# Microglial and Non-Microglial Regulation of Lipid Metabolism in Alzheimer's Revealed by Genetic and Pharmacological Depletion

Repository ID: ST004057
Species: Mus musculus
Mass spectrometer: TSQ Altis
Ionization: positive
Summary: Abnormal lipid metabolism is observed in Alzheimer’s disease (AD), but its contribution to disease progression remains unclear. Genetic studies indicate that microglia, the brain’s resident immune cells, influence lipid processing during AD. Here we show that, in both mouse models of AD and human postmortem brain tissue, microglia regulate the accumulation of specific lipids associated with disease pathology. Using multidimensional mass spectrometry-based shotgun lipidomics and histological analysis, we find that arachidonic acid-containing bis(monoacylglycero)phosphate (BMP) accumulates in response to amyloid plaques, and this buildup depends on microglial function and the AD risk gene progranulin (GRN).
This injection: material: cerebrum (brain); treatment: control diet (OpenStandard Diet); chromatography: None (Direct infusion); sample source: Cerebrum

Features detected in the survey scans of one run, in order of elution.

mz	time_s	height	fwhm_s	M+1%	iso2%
624.1	4	8.7e4	7	-	-
771.9	4	5.5e4	6	-	-
696.8	4	8.8e4	4	-	-
564.5	4	3.9e4	7	-	-
496.8	5	7.5e4	6	-	-
694.7	6	6.0e4	5	-	-
702.0	6	4.1e4	4	-	-
770.2	7	4.6e4	5	-	-
706.9	7	6.6e4	8	-	-
597.6	7	6.4e4	6	-	-
579.7	7	6.4e4	7	-	-
498.9	7	4.6e4	5	-	-
612.8	8	8.7e4	4	-	-
642.7	8	6.1e4	7	-	-
732.3	8	5.7e4	5	-	-
827.9	9	8.1e4	4	-	-
804.0	10	7.0e4	3	-	-
689.1	10	7.0e4	8	-	-
